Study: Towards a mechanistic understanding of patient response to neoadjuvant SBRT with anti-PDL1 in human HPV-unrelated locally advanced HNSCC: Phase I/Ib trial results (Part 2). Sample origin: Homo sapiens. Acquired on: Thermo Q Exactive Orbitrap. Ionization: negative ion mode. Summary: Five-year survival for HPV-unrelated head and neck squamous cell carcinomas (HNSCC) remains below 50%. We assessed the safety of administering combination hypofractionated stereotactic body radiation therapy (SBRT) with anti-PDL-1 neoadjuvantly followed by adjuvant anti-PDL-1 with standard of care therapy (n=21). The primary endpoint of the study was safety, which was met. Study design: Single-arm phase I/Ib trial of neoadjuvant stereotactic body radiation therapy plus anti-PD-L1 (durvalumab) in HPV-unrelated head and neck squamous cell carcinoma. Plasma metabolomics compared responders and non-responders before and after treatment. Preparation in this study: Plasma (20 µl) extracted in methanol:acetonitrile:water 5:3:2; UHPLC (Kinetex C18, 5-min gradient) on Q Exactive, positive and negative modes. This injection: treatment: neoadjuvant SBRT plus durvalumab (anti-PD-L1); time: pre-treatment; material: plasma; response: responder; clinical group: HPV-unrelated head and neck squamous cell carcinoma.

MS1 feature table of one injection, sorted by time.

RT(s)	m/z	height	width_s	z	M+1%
8	177.859	4.2e3	5	-	-
9	197.807	5.8e4	6	-	-
9	195.810	4.3e4	6	-	-
9	190.928	3.2e4	15	-	-
9	146.937	3.0e4	15	-	-
9	199.804	2.7e4	6	-	-
9	218.959	2.5e4	7	-	-
9	232.975	1.5e4	7	-	-
9	240.910	1.4e4	9	-	-
9	255.822	1.2e4	19	-	-
9	221.946	1.0e4	9	-	-
9	145.941	9.6e3	5	-	-
9	179.935	8.2e3	7	-	-
9	193.951	8.1e3	7	-	-
9	218.006	6.8e3	8	-	-
9	123.008	5.1e3	9	-	-
9	169.122	5.0e3	10	-	-
9	170.081	4.8e3	7	-	-
9	249.978	7.0e3	9	-	-
10	235.962	9.8e3	6	-	-
10	102.947	5.9e3	9	-	-
10	103.919	5.8e3	5	-	-
10	152.034	4.4e3	9	-	-
11	257.819	1.2e4	25	-	-
11	207.967	8.6e3	14	-	-
11	115.002	7.1e3	22	-	-
11	76.011	5.2e3	6	-	-
11	126.943	4.7e3	6	-	-
11	109.022	4.3e3	4	-	-
12	145.014	6.0e3	8	-	-
12	206.871	4.8e3	10	-	-
12	240.870	4.7e3	9	-	-
12	272.899	3.9e3	7	-	-
12	120.895	5.8e3	3	-	-
12	142.995	5.8e3	7	-	-
12	93.044	4.7e3	4	-	-
12	142.061	4.4e3	3	-	-
13	131.035	1.5e4	6	-	-
14	121.014	4.6e3	6	-	-
15	133.998	5.9e3	4	-	-
15	133.014	5.0e3	6	-	-
15	96.976	5.5e3	4	-	-
15	129.018	5.5e3	4	-	-
15	140.070	4.9e3	13	-	-
16	163.025	4.5e3	10	-	-
16	150.947	7.1e3	19	-	-
16	180.939	5.3e3	19	-	-
16	158.035	5.1e3	14	-	-
16	83.012	4.7e3	7	-	-
16	103.919	4.5e3	4	-	-
16	149.054	4.4e3	9	-	-
16	207.931	4.1e3	3	-	-
17	148.014	6.3e3	26	-	-
17	166.025	4.7e3	6	-	-
17	138.055	4.2e3	6	-	-
17	270.975	4.0e3	3	-	-
17	146.996	5.8e3	13	-	-
17	377.005	5.3e3	11	-	-
17	206.980	4.8e3	4	-	-
18	131.035	1.4e4	11	-	-
18	147.963	5.5e3	21	-	-
18	96.031	3.8e3	7	-	-
18	158.977	1.4e5	21	-	-
18	172.993	1.0e5	22	1	13
18	148.948	1.1e4	18	-	-
18	304.914	6.2e3	17	-	-
18	93.019	4.2e3	5	-	-
18	192.077	4.0e3	6	-	-
19	187.009	5.1e4	22	1	12
19	130.982	4.6e4	21	1	13
19	118.925	2.6e4	14	-	-
19	144.998	2.4e4	21	-	-
19	139.039	7.1e3	12	-	-
19	261.914	6.0e3	14	-	-
19	226.965	5.9e3	20	-	-
19	179.935	5.2e3	3	-	-
19	222.976	5.1e3	18	-	-
19	75.027	5.0e3	4	-	-
19	123.007	4.4e3	6	-	-
19	143.035	4.6e3	5	-	-
20	92.928	9.7e3	10	-	-
20	155.960	6.9e3	11	-	-
20	112.026	5.9e3	14	-	-
20	108.936	5.4e3	4	-	-
20	139.907	4.8e3	3	-	-
21	232.921	5.9e3	16	-	-
21	173.117	5.4e3	12	-	-
21	154.050	4.6e3	13	-	-
21	119.946	4.3e3	7	-	-
21	208.960	1.9e4	21	-	-
21	204.966	7.3e3	18	-	-
21	120.923	7.2e3	15	-	-
21	190.975	5.8e3	19	-	-
21	126.038	5.3e3	7	-	-
23	180.859	4.8e3	7	-	-
23	83.995	4.7e3	10	-	-
23	196.943	5.3e3	7	-	-
24	201.025	2.5e4	21	-	-
24	159.978	1.7e4	21	-	-
24	176.959	1.0e4	18	-	-
24	197.903	8.3e3	16	-	-
24	153.913	6.4e3	14	-	-
24	276.919	6.2e3	9	-	-
24	228.964	5.4e3	8	-	-
24	246.939	5.3e3	10	-	-
24	318.929	5.3e3	18	-	-
24	249.978	4.8e3	4	-	-
24	236.971	1.5e4	19	-	-
24	180.972	4.6e3	6	-	-
25	142.995	4.6e3	3	-	-
25	147.055	4.4e3	7	-	-
25	105.029	6.1e3	9	-	-
25	158.035	4.4e3	11	-	-
26	121.014	4.3e3	6	-	-
27	138.889	5.8e3	8	-	-
27	172.141	5.1e3	11	-	-
27	288.936	4.1e3	5	-	-
28	177.967	4.0e4	22	-	-
28	235.973	3.2e4	23	-	-
28	108.027	6.3e3	9	-	-
28	207.931	6.0e3	10	-	-
28	173.056	5.2e3	5	-	-
28	205.072	5.1e3	8	-	-
28	234.975	4.4e4	20	-	-
28	243.909	1.5e4	22	-	-
28	165.836	1.4e4	18	-	-
28	196.905	6.8e3	18	-	-
28	106.003	4.8e3	16	-	-
28	147.019	4.7e3	5	-	-
28	76.011	4.6e3	11	-	-
28	102.947	3.9e3	6	-	-
29	193.926	4.4e4	18	-	-
29	163.951	4.1e4	19	-	-
29	192.928	3.5e4	13	-	-
29	118.925	2.3e4	5	-	-
29	148.918	1.8e4	10	-	-
29	208.939	1.5e4	18	-	-
29	121.941	7.7e3	19	-	-
29	191.946	7.5e3	25	-	-
29	151.951	6.1e3	16	-	-
29	213.149	4.8e3	4	-	-
29	275.930	4.0e3	2	-	-
29	207.941	3.0e4	17	-	-
29	220.960	2.5e4	21	-	-
29	194.923	1.5e4	16	-	-
29	136.893	8.1e3	13	-	-
29	139.907	6.5e3	9	-	-
29	148.938	5.8e3	13	-	-
30	144.029	5.6e3	6	-	-
30	119.961	5.9e3	19	-	-
31	149.936	6.8e4	19	-	-
31	146.922	5.1e4	10	-	-
31	147.920	1.5e4	15	-	-
31	222.955	1.0e4	16	-	-
31	176.969	7.6e3	12	-	-
31	161.912	3.7e3	5	-	-
32	463.921	6.1e4	2	-	-
32	106.927	2.2e4	10	-	-
32	89.924	1.1e4	19	-	-
32	460.924	4.8e4	2	-	-
32	116.042	6.5e3	5	-	-
33	460.948	7.4e4	1	-	-
33	294.993	9.0e4	2	-	-
33	495.883	6.5e4	2	-	-
33	100.932	4.0e4	2	-	-
33	218.015	1.7e5	2	-	-
33	879.936	1.6e5	4	-	-
33	881.934	1.3e5	2	-	-
33	653.973	1.2e5	3	1	57
33	408.008	1.1e5	2	-	-
33	161.935	1.0e5	1	-	-
33	860.965	6.9e4	1	-	-
33	132.943	6.0e4	2	-	-
33	296.937	5.3e4	2	-	-
33	687.909	5.2e4	2	-	-
33	102.932	4.7e4	2	-	-
33	689.906	4.6e4	1	-	-
34	175.952	2.0e5	3	-	-
34	229.453	1.2e5	2	-	-
34	76.986	9.3e4	2	-	-
34	421.997	7.5e4	2	-	-
34	162.933	6.3e4	2	-	-
34	652.974	1.2e5	3	-	-
34	145.941	1.0e5	2	-	-
34	684.902	9.2e4	1	-	-
34	488.868	7.9e4	2	-	-
34	861.963	7.8e4	1	-	-
34	258.994	7.0e4	2	-	-
34	304.960	1.8e5	4	-	-
34	880.934	1.4e5	3	-	-
34	158.000	1.3e5	2	-	-
34	130.964	1.3e5	4	-	-
34	289.936	9.9e4	2	-	-
34	878.936	8.7e4	2	-	-
34	426.962	8.3e4	2	-	-
34	158.938	5.1e4	2	-	-
35	683.904	1.1e5	2	-	-
35	344.906	1.9e5	2	-	-
35	533.925	1.9e5	2	-	-
35	114.932	1.8e5	3	-	-
35	341.898	1.5e5	2	-	-
35	143.950	1.3e5	1	-	-
35	310.954	1.0e5	3	-	-
36	433.962	1.8e5	3	-	-
36	98.963	1.2e5	2	-	-
37	158.959	1.8e5	5	-	-
37	132.005	1.5e5	3	-	-
37	103.038	1.2e5	1	-	-
38	296.038	1.6e5	1	-	-
38	187.876	1.7e5	2	-	-
38	418.888	8.2e4	1	-	-
39	103.951	2.0e5	2	-	-
39	84.008	1.6e5	4	-	-
39	360.930	1.4e5	2	-	-
39	474.912	2.1e5	1	-	-
39	476.909	1.9e5	1	-	-
39	322.931	1.6e5	1	-	-
39	172.940	1.2e5	2	-	-
39	306.919	1.1e5	1	-	-
39	240.929	7.8e4	1	-	-
39	446.981	2.0e5	1	-	-
39	514.968	1.8e5	1	-	-
39	131.045	1.8e5	2	-	-
39	320.034	1.7e5	2	-	-
39	164.956	1.7e5	3	-	-
39	125.034	1.5e5	3	-	-
39	172.022	1.5e5	1	-	-
39	174.087	1.4e5	1	-	-
39	470.925	1.1e5	1	-	-
39	72.992	1.0e5	4	-	-
39	377.055	1.0e5	1	-	-
39	134.035	9.9e4	3	-	-
39	404.934	9.6e4	1	-	-
39	108.019	8.6e4	2	-	-
40	261.059	1.9e5	1	-	-
40	362.992	1.8e5	3	-	-
40	662.963	1.8e5	1	-	-
40	566.944	1.7e5	1	-	-
40	466.977	1.2e5	2	-	-
40	480.992	1.2e5	3	-	-
40	110.034	1.1e5	3	-	-
40	252.046	8.2e4	2	-	-
40	183.926	7.9e4	1	-	-
40	91.029	2.1e5	3	-	-
40	633.035	2.0e5	2	-	-
40	293.049	1.5e5	1	-	-
40	102.055	9.9e4	2	-	-
40	253.809	1.5e5	3	-	-
40	120.011	9.5e4	3	-	-
40	142.050	7.9e4	2	-	-
41	187.097	2.1e5	2	-	-
41	73.028	1.9e5	3	-	-
41	199.037	1.6e5	1	-	-
41	219.033	1.6e5	2	-	-
41	183.026	1.2e5	1	-	-
41	830.739	1.1e5	2	-	-
41	157.086	9.0e4	4	-	-
41	502.861	7.6e4	1	-	-
41	193.910	6.8e4	3	-	-
41	105.044	6.1e4	3	-	-
41	181.036	1.9e5	1	-	-
41	367.098	1.8e5	2	-	-
41	353.083	1.7e5	2	-	-
41	280.078	1.5e5	2	-	-
41	81.033	1.5e5	1	-	-
41	159.065	1.4e5	2	-	-
41	248.054	1.2e5	1	-	-
41	339.067	1.0e5	2	-	-
41	128.070	9.8e4	2	-	-
41	348.065	8.7e4	2	-	-
41	262.069	8.2e4	1	-	-
41	760.690	7.9e4	2	-	-
41	266.062	7.5e4	2	-	-
41	774.706	5.9e4	2	-	-
41	430.068	4.9e4	2	-	-
41	948.740	2.0e5	2	-	-
41	838.706	1.4e5	2	-	-
41	920.710	1.3e5	2	-	-
41	962.755	1.1e5	2	-	-
41	306.961	8.6e4	10	-	-
41	816.724	8.0e4	2	-	-
41	146.081	8.0e4	2	-	-
41	732.720	6.5e4	2	-	-
42	934.726	1.5e5	2	-	-
42	165.040	8.1e4	1	-	-
42	282.976	3.3e4	3	-	-
43	156.990	1.7e5	5	-	-
43	130.943	1.5e5	5	-	-
43	306.981	1.4e5	4	-	-
43	580.959	9.7e4	3	-	-
43	620.978	9.3e4	3	-	-
43	403.000	9.0e4	6	-	-
43	566.944	8.7e4	4	-	-
43	484.941	8.2e4	4	-	-
43	634.993	7.5e4	3	-	-
43	783.026	7.4e4	3	-	-
43	702.981	6.7e4	3	-	-
43	470.925	6.4e4	4	-	-
43	457.018	5.4e4	3	-	-
43	336.947	5.3e4	4	-	-
43	288.988	5.1e4	7	-	-
43	418.950	5.0e4	2	-	-
43	293.049	4.9e4	2	-	-
43	307.027	4.8e4	3	-	-
43	227.101	4.7e4	5	-	-
43	594.975	4.6e4	3	-	-
43	389.031	4.1e4	3	-	-
43	716.996	3.9e4	3	-	-
43	142.011	3.8e4	2	-	-
43	567.005	3.8e4	2	-	-
43	221.121	3.5e4	3	-	-
43	282.958	3.1e4	2	-	-
43	292.945	3.1e4	3	-	-
43	582.956	3.0e4	2	-	-
43	364.978	2.9e4	2	-	-
43	514.969	2.9e4	2	-	-
43	145.097	2.1e5	9	-	-
43	769.010	1.8e5	3	-	-
43	388.984	1.6e5	4	-	-
43	524.959	1.5e5	3	-	-
43	470.987	1.3e5	6	-	-
43	538.975	1.2e5	4	-	-
43	606.962	1.1e5	3	-	-
43	552.991	1.1e5	3	-	-
43	836.998	1.0e5	3	-	-
43	822.982	9.6e4	3	-	-
43	512.971	8.1e4	3	-	-
43	688.965	7.9e4	3	-	-
43	648.947	7.3e4	3	-	-
43	413.970	7.0e4	4	-	-
43	715.038	7.0e4	3	-	-
43	552.928	6.6e4	4	-	-
43	634.931	6.0e4	3	-	-
43	254.944	5.3e4	4	-	-
43	904.985	4.9e4	3	-	-
43	630.983	4.4e4	3	-	-
43	676.979	4.2e4	2	-	-
43	202.949	4.1e4	5	-	-
43	268.942	3.9e4	6	-	-
43	730.950	3.9e4	3	-	-
43	500.953	3.6e4	2	-	-
43	109.985	3.6e4	5	-	-
43	82.002	3.6e4	4	-	-
43	741.983	3.5e4	3	-	-
43	784.983	3.5e4	2	-	-
43	770.968	3.3e4	2	-	-
43	716.934	3.2e4	3	-	-
43	755.996	3.2e4	3	-	-
43	727.966	3.1e4	3	-	-
43	918.999	2.9e4	3	-	-
43	744.967	2.8e4	2	-	-
43	472.922	2.7e4	4	-	-
43	636.928	2.6e4	2	-	-
43	698.970	2.5e4	2	-	-
43	798.935	2.5e4	2	-	-
43	649.008	2.5e4	2	-	-
43	248.935	2.4e4	6	-	-
43	554.924	2.1e4	2	-	-
43	281.073	2.2e4	3	-	-
44	442.956	1.1e5	4	-	-
44	213.085	9.3e4	7	-	-
44	890.970	6.4e4	3	-	-
44	876.954	6.0e4	3	-	-
44	851.013	6.0e4	3	-	-
44	662.963	4.8e4	3	-	-
44	634.037	3.3e4	2	-	-
44	740.979	2.0e5	4	-	-
44	754.995	1.9e5	3	-	-
44	712.948	1.3e5	3	-	-
44	456.972	1.3e5	4	-	-
44	509.988	1.1e5	4	1	30
44	808.967	9.4e4	3	-	-
44	320.997	8.8e4	4	-	-
44	485.003	5.7e4	3	-	-
44	539.021	3.5e4	3	-	-
44	606.900	3.3e4	3	-	-
44	742.937	2.8e4	2	-	-
44	865.028	2.6e4	2	-	-
44	726.964	1.7e5	3	-	-
44	510.943	9.3e4	4	-	-
44	794.952	8.4e4	3	-	-
44	292.966	8.4e4	4	-	-
44	780.935	6.6e4	3	-	-
44	120.055	5.9e4	5	-	-
44	766.918	4.6e4	3	-	-
44	404.934	3.8e4	3	-	-
44	862.936	3.6e4	3	-	-
44	646.919	3.4e4	3	-	-
44	756.953	3.4e4	3	-	-
44	616.967	3.3e4	3	-	-
44	602.951	2.9e4	3	-	-
45	345.982	1.5e5	6	1	25
45	616.929	1.4e5	4	-	-
45	374.969	1.3e5	4	-	-
45	142.974	1.1e5	8	-	-
45	360.953	1.0e5	5	-	-
45	114.988	9.4e4	9	-	-
45	698.932	8.9e4	3	-	-
45	428.940	8.3e4	4	-	-
45	592.947	8.2e4	3	-	-
